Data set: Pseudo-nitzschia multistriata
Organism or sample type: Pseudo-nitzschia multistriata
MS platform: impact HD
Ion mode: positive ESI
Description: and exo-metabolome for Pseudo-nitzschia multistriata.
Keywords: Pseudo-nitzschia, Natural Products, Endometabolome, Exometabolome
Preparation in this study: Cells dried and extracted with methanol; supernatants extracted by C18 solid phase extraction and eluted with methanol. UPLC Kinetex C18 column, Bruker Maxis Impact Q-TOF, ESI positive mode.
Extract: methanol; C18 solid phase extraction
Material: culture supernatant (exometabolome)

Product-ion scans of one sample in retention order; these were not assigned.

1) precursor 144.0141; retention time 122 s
70.948|0.02
80.004|0.03
84.965|0.03
85.975|0.03
97.963|0.05
98.983|0.03
111.982|0.31
112.991|1.00
113.978|0.03
113.994|0.07
114.985|0.05
126.000|0.31
144.014|0.21

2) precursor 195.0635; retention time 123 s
72.891|0.06
83.016|0.06
90.905|0.07
91.010|0.10
93.027|0.07
95.007|0.05
105.005|0.18
106.940|0.04
107.010|0.06
107.046|0.05
108.014|0.06
108.917|0.06
110.033|0.05
123.006|0.11
129.961|0.05
132.923|0.15
133.064|0.08
135.009|0.05
135.045|0.05
138.032|1.00
139.040|0.08
142.922|0.05
150.936|0.26
151.065|0.07
168.949|0.11
173.955|0.08
175.092|0.05
195.061|0.30

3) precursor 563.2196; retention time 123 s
110.032|0.51
111.037|0.07
122.033|0.18
123.042|1.00
124.050|0.92
125.053|0.08
137.049|0.08
139.064|0.11
144.013|0.11
167.063|0.17
221.116|0.32
233.065|0.07
249.115|0.09
252.065|0.07
253.091|0.34
253.133|0.08
254.095|0.12
263.076|0.19
264.084|0.32
265.095|0.12
281.088|0.10
283.106|0.15
312.123|0.06
323.134|0.08
442.163|0.09
463.118|0.08
545.210|0.09
563.219|0.34

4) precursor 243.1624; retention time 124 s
81.024|0.14
84.035|0.10
91.011|0.04
95.043|0.06
99.001|0.04
100.982|0.03
102.051|1.00
103.055|0.04
121.062|0.05
122.033|0.03
123.043|0.07
123.079|0.31
128.072|0.05
131.050|0.03
145.066|0.05
149.063|0.05
159.936|0.03
163.083|0.04
184.139|0.05
195.934|0.03
198.067|0.03
198.123|0.03
198.954|0.03
199.097|0.03
205.097|0.03
226.126|0.03
240.861|0.05
240.958|0.04

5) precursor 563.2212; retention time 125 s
110.031|0.49
122.034|0.05
123.042|0.97
124.049|1.00
125.051|0.04
137.047|0.11
139.064|0.10
154.011|0.05
167.064|0.07
221.115|0.27
233.066|0.07
239.095|0.04
249.115|0.10
252.092|0.04
253.092|0.14
254.100|0.06
263.077|0.16
264.084|0.25
265.089|0.16
281.091|0.09
282.098|0.10
283.105|0.11
317.116|0.04
442.152|0.06
485.352|0.05
545.208|0.07
546.215|0.08
563.215|0.29

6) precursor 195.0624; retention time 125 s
70.908|0.04
83.003|0.04
83.015|0.10
90.902|0.05
91.012|0.05
95.008|0.09
105.004|0.09
105.028|0.06
107.010|0.14
107.045|0.07
109.000|0.07
110.032|0.15
111.945|0.06
120.044|0.06
123.003|0.06
132.037|0.04
132.922|0.14
133.064|0.09
138.031|1.00
139.034|0.09
143.050|0.04
148.078|0.08
150.937|0.25
161.063|0.05
168.954|0.04
173.956|0.06
174.946|0.04
195.060|0.45

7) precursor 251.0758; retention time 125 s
93.028|0.06
95.005|0.04
105.028|0.04
107.044|0.04
123.042|0.06
135.045|0.06
137.077|0.04
144.047|0.04
145.029|0.04
145.062|0.05
152.009|0.04
165.019|0.08
175.093|0.04
178.016|0.12
179.023|0.45
180.029|0.04
183.029|0.17
189.072|0.05
189.107|0.04
192.031|0.22
193.035|0.04
210.045|1.00
211.051|0.09
220.054|0.53
221.064|0.07
232.113|0.04
249.116|0.04
251.075|0.59

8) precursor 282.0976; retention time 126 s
110.031|0.48
111.034|0.03
122.033|0.03
123.042|1.00
124.049|0.70
125.053|0.04
137.048|0.15
139.063|0.02
144.014|0.08
147.058|0.04
148.063|0.04
204.087|0.08
219.099|0.02
221.116|0.13
223.079|0.04
249.115|0.04
253.092|0.18
254.098|0.04
280.136|0.02

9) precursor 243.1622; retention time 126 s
79.009|0.04
81.023|0.16
84.036|0.11
85.020|0.03
95.042|0.07
102.050|1.00
103.054|0.06
105.029|0.05
107.045|0.04
109.062|0.07
121.064|0.05
123.046|0.03
123.079|0.46
124.039|0.03
124.081|0.08
125.059|0.03
128.070|0.07
130.041|0.03
135.082|0.04
143.048|0.03
145.015|0.06
145.066|0.03
149.065|0.04
163.083|0.03
196.108|0.05
202.081|0.03
240.858|0.04
240.959|0.03

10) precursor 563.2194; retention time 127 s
110.031|0.36
122.034|0.23
123.042|1.00
124.050|0.97
125.051|0.10
137.047|0.07
144.016|0.05
149.048|0.07
177.064|0.04
204.090|0.06
221.115|0.31
225.080|0.05
237.091|0.04
249.112|0.13
253.091|0.19
254.097|0.08
263.077|0.14
264.084|0.16
265.093|0.11
281.089|0.08
282.096|0.10
283.103|0.20
284.104|0.06
285.113|0.05
442.146|0.05
545.207|0.09
546.200|0.05
563.220|0.28

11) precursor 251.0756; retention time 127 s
98.987|0.04
105.033|0.03
123.045|0.04
131.046|0.03
135.033|0.03
145.068|0.04
147.049|0.03
148.043|0.02
149.065|0.02
158.084|0.02
162.053|0.03
176.075|0.02
178.015|0.04
179.023|0.36
183.030|0.14
189.083|0.02
192.033|0.17
203.913|0.04
210.045|1.00
211.051|0.02
212.042|0.04
219.049|0.05
220.054|0.57
221.054|0.06
222.051|0.03
231.087|0.02
234.049|0.04
251.076|0.63

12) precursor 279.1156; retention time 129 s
110.031|0.18
123.042|0.33
124.050|0.18
137.048|0.05
144.014|0.07
147.059|1.00
148.061|0.11
204.088|0.02
221.118|0.04
253.093|0.03
